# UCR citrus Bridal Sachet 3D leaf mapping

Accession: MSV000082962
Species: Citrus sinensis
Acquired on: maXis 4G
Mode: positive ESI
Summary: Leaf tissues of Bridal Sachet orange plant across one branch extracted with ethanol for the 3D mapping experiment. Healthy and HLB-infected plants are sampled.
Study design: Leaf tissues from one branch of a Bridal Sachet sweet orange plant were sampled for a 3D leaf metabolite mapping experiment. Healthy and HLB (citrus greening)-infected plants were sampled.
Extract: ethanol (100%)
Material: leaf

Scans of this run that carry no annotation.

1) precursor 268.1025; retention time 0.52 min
136.062:100 268.100:62 137.064:9 196.020:7 133.052:7 163.042:6 152.052:5 131.973:5 250.094:5 218.988:4

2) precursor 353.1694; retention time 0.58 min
353.174:100 160.074:35 192.123:28 247.020:13 148.070:13 220.935:11 281.078:11 351.396:11 273.006:11 217.036:10 322.137:10 191.111:10 267.014:10 149.079:9 310.124:9 351.354:9 234.082:8 287.028:8 334.969:7 306.251:6 261.032:6 337.104:6

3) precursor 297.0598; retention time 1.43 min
105.033:100 297.058:36 106.039:11 267.000:9 251.051:7 205.944:6 156.076:6 287.018:5 258.929:5 176.043:5 139.072:4 190.010:4

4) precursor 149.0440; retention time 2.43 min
149.047:100 133.012:25 134.943:19 99.005:14

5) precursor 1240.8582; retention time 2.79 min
633.181:100 303.086:79 634.184:26 611.199:22 667.154:11 177.053:9 449.142:9 612.201:8 304.090:8 476.114:8 331.108:7 345.098:5 465.138:5 377.046:4 685.159:4 630.179:4

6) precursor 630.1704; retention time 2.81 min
630.170:100 303.085:97 476.118:54 465.135:29 153.016:26 177.056:21 129.054:15 331.089:14 449.150:14 521.095:14 377.065:13 483.105:12 304.089:12 158.994:11 251.025:10 477.127:10 195.026:9 233.011:9 449.120:9 359.044:9 395.074:9 340.072:8

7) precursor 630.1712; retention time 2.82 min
303.090:100 301.074:78 611.189:57 153.019:54 628.159:49 219.026:47 393.052:45 333.076:35 86.102:33 497.130:33 368.968:30 147.066:29 345.093:29 269.025:28 359.049:27 129.056:26 342.997:26 123.028:25 331.099:24 404.044:24 431.070:24 477.124:24

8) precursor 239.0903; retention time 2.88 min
239.088:100 201.026:7 213.130:5 156.987:4

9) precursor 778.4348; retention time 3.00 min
778.437:100 334.184:10 237.130:6 761.398:5 298.169:4 750.449:4 212.135:4 263.145:4 306.185:3 198.102:3 245.085:3 691.367:3 177.050:3 280.051:3 341.161:2 415.054:2 492.284:2 594.306:2 644.996:2 733.439:2 171.088:2 401.966:2

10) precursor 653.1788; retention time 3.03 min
347.075:100 348.080:21 653.178:13 127.039:9 332.050:7 85.030:6 187.055:6 564.565:4

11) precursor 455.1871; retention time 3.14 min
369.156:100 455.193:80 317.932:15 351.139:14 383.155:13 311.022:12 365.938:12 370.149:12 241.058:9 394.996:9 191.113:9 86.099:8 196.099:8 386.443:8 395.183:7 436.918:7 137.073:7 363.930:5 179.102:5

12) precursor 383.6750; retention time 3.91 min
383.678:100 360.672:19 374.664:14 225.122:10 322.135:8 332.031:8 366.938:8 352.160:7 131.075:7 368.669:7 361.667:7 213.026:6 266.851:6 251.934:6 367.102:6 180.012:6 308.931:5 321.030:5 105.031:5 360.163:5 381.024:5 313.138:4

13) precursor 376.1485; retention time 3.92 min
376.147:100 293.130:16 341.152:15 164.923:11 284.120:11 120.078:10 224.092:10 130.066:9 289.098:8 229.045:8 268.099:8 343.104:7 279.062:7 323.099:5 328.099:5

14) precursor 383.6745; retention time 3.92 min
383.674:100 227.056:18 261.147:17 177.057:16 210.103:15 291.000:15 368.307:15 174.999:14 310.110:14 340.139:13 348.159:12 347.173:11 374.669:11 235.087:10 292.113:10 325.077:10 341.030:10 130.061:9 263.002:8 334.891:8 245.028:6 381.697:6

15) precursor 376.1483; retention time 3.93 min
376.151:100 266.081:19 326.941:17 280.834:16 225.085:15 252.090:15 200.054:13 103.049:12 335.853:12 299.995:12 312.112:12 327.053:12 369.915:12 290.077:11 165.977:11 280.048:11 301.242:11 328.086:11 156.070:10 191.046:10 345.063:10 288.063:10

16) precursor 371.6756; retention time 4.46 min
371.676:100 349.661:18 327.652:15 329.673:13 312.664:13 279.133:12 212.111:11 257.148:11 237.084:10 257.109:10 293.126:10 327.149:10 340.655:10 362.656:10 231.114:9 278.114:9 300.152:9 190.023:9 207.096:9 223.077:9 298.151:9 181.057:9

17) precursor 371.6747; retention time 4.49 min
371.677:100 343.079:37 344.088:11 349.668:7 340.668:6 362.675:5 315.086:4 301.131:4 358.112:4 348.951:4 350.688:4 353.668:3 204.056:3 308.969:3 369.884:3 215.065:3 332.066:3 342.957:3 354.168:3 364.685:3 153.018:3 286.939:3

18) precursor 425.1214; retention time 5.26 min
425.124:100 395.073:38 410.104:9 363.936:4 403.145:3 396.079:3 367.078:3 243.956:2 410.056:2 394.743:2 341.933:2 220.961:2 411.098:2 413.099:2 407.797:2

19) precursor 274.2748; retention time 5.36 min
274.276:100 243.044:6 139.010:5 216.967:5 106.087:5 220.041:4 224.930:4 257.259:4 201.001:3 150.918:3 267.005:3

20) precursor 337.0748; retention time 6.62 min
337.078:100 229.929:10 293.940:10 194.969:9 191.020:9 277.181:8 285.112:8 231.056:8 270.933:8 281.000:7 84.957:7 319.232:6 231.985:6 299.186:6 119.961:6 299.106:6 295.027:5 329.949:5 90.978:4 310.915:4 313.905:4

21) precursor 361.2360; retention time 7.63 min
361.236:100 357.069:11 236.129:9 279.225:7 199.067:6 133.000:6 325.860:6 349.852:6 332.976:5 341.955:5 324.225:5 97.989:5 202.014:5 226.894:5 198.090:5 307.064:5 327.160:5 326.970:4 202.887:4 305.204:4 275.892:4 325.262:4

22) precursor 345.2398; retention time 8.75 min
345.240:100 275.169:11 165.110:5 227.032:3 284.188:3 284.253:2

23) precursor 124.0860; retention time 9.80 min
124.087:100 97.992:8

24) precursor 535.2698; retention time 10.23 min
535.272:100 447.214:11 435.262:7 434.246:5 507.271:4 448.220:3 433.216:3 508.290:3 419.219:3 287.124:2 328.657:2 463.285:2 520.678:2 377.206:2 436.215:2 506.230:2 235.128:2 289.148:2 353.277:2 461.244:2 231.089:2 506.779:2

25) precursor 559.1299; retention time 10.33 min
559.131:100 299.059:5 373.093:5 403.756:5 275.955:5 507.442:5 543.341:5 310.130:4 357.073:4 300.804:4 182.014:4 315.726:4 371.110:3 225.068:3 393.951:3 244.988:2 281.949:2 321.136:2

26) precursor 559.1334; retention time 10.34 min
559.132:100 373.099:6 226.041:2 224.072:2 372.100:2 532.983:2 225.068:2 80.949:2 199.036:2 223.069:1 370.891:1 357.097:1 368.911:1 184.888:1 433.040:1 545.976:1 371.110:1 300.900:1 383.985:1 345.973:1 208.096:1 262.984:1

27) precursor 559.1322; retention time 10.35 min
559.128:100 375.082:10 373.088:6 224.068:6 519.206:6 365.114:5 472.796:5 371.096:4 225.072:4 267.000:4 509.889:4 213.983:4 456.820:4 454.940:3 517.022:3 390.734:3 274.036:3

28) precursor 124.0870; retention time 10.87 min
124.085:100 123.095:16 124.037:14 123.074:4

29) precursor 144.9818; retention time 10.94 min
121.966:100 144.983:84 117.974:10 124.052:4

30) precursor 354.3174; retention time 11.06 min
354.317:100 331.301:22 313.302:18 314.289:11 332.323:10 121.065:10 80.956:10 95.018:9 332.298:9 248.253:7 215.978:7 318.212:6 116.971:6 131.088:6 148.083:6 315.291:5 285.170:4 295.878:4 100.997:4 268.073:4 350.313:4 309.768:4

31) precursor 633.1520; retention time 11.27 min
633.150:100 225.047:3 303.008:2 168.056:2 372.105:2 192.998:2 303.938:2 373.093:2 415.870:2 347.081:2 129.059:1 447.130:1 287.010:1 299.045:1 339.904:1 77.021:1 365.808:1 226.040:1 624.839:1 356.112:1 358.068:1 393.192:1

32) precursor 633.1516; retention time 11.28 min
633.151:100 357.078:5 374.100:3 581.785:3 373.087:2 447.088:2 174.995:2 304.016:2 299.096:2 221.137:1 377.033:1 445.125:1 168.039:1 205.893:1 453.723:1 241.050:1 285.992:1 486.949:1 223.066:1 631.435:1 359.088:1 449.808:1

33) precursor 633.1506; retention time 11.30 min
633.152:100 371.097:8 207.131:3 374.105:3 240.888:3 631.413:3 373.131:2 169.031:2 297.078:2 437.191:2 504.919:2 548.796:2 575.425:2 283.035:2 350.903:2 228.026:2 445.113:2 627.448:2 630.673:2 323.152:2 227.040:2 323.724:2

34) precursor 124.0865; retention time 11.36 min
124.087:100 112.005:6

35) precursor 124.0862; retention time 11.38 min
124.086:100 83.068:6

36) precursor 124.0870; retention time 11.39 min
124.086:100 124.038:18 123.092:15 122.968:6

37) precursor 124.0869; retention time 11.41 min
124.087:100 115.965:5

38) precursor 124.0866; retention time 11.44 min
124.088:100 83.062:6

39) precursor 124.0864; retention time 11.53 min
124.087:100 123.092:13 123.960:13 124.030:9

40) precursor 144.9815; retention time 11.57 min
121.966:100 144.983:70 123.962:23 85.043:9 102.076:5

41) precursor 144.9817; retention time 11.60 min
121.966:100 144.980:50 131.960:18 126.968:6 134.966:5 105.955:5

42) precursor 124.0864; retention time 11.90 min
124.087:100 123.093:17 123.965:13 124.036:7

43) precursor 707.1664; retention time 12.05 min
707.170:100 705.488:3 207.029:3 333.343:3 356.075:2 243.124:2 527.667:2 445.118:2 167.037:2 173.988:2 184.891:2 342.015:2 373.104:2 388.169:2 149.047:2 257.904:2 297.082:2 535.798:2 225.053:1 447.119:1 478.832:1 611.621:1

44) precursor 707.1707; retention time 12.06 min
707.170:100 372.101:3 374.107:2 285.018:2 362.029:2 447.122:2 209.026:1 570.645:1 690.517:1 167.052:1 184.889:1 305.047:1 91.059:1 225.040:1 287.004:1 704.981:1 299.057:1 373.097:1 429.085:1 223.054:1 377.084:1 430.100:1

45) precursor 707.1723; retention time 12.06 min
707.169:100 371.102:5 356.066:2 226.056:2 298.081:2 299.059:2 373.103:2 301.057:1 300.064:1 374.092:1 446.137:1 218.140:1 372.099:1 703.937:1 283.034:1 693.092:1 355.066:1 247.165:1 613.869:1 202.023:1 225.044:1 302.054:1

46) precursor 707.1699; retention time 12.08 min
707.171:100 431.086:5 372.094:3 421.234:3 650.783:2 216.003:2 371.144:2 532.849:2 569.137:2 184.884:2 227.039:2 325.012:2 344.833:2 173.137:2 125.032:2 296.900:2 377.016:2 492.328:2 182.048:2 449.119:2 256.800:2 447.121:2

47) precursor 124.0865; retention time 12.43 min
124.086:100 115.960:2

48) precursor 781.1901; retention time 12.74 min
781.186:100 447.120:5 356.068:4 445.118:4 223.065:4 355.071:4 371.098:4 299.067:3 285.005:3 372.098:3 284.036:3 779.425:3 373.091:3 448.128:2 776.222:2 225.044:2 224.069:2 297.088:2 301.056:2 299.032:2 445.074:2 168.037:2

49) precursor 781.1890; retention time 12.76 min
781.188:100 779.512:9 372.106:7 223.061:7 371.092:6 308.948:4 459.820:4 736.034:4 367.963:4 446.113:4 356.832:4 637.710:4 302.051:3 779.119:3 190.900:3 255.122:3 301.077:3 321.130:3 635.716:3 269.957:3 283.026:3 493.064:3

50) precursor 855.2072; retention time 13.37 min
855.208:100 373.101:14 371.098:13 299.059:12 372.098:10 355.065:9 446.123:7 359.025:7 356.056:5 374.106:4 223.062:4 300.063:4 357.053:4 224.067:4 301.056:4 297.084:4 429.085:3 449.129:3 447.120:3 818.212:3 281.059:3 285.006:3

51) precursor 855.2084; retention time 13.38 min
855.206:100 372.102:14 371.100:13 356.075:11 299.061:8 373.097:7 447.120:7 446.119:7 357.062:6 223.062:6 355.068:5 445.119:5 300.060:4 149.045:4 297.091:3 359.027:3 225.048:3 286.010:3 818.223:3 287.009:3 852.233:3 227.037:3

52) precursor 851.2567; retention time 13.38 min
371.101:100 299.061:76 355.066:75 429.087:56 223.066:53 285.009:48 372.100:47 445.119:36 225.038:34 359.027:34 267.002:32 281.051:23 356.080:21 373.085:20 447.124:20 357.069:19 300.055:18 577.138:18 207.034:17 341.023:16 446.117:16 285.997:14

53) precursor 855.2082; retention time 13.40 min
855.212:100 356.072:19 372.098:19 373.094:18 300.065:16 355.069:15 371.101:14 357.066:12 286.006:11 302.054:10 223.055:9 359.031:9 342.030:9 446.121:8 374.101:8 431.088:8 224.069:7 281.039:7 369.070:7 391.990:6 445.115:6 298.086:5

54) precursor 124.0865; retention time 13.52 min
124.087:100 84.049:2

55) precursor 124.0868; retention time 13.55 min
124.087:100 107.086:2

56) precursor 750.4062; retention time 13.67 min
709.378:100 711.380:55 710.384:47 712.377:18 693.346:9 695.351:7 713.383:6 331.143:5 694.351:5

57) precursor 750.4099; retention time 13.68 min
709.382:100 711.382:54 710.384:45 712.378:16 693.348:15 695.349:4

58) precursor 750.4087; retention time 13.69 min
709.382:100 710.383:45 711.382:36 712.386:18 693.352:9

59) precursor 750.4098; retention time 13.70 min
709.381:100 711.380:41 710.380:32 712.382:16 693.347:9 695.349:7

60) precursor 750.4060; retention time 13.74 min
709.384:100 710.386:48 711.388:39 712.376:18 693.349:8 694.356:6 695.356:4
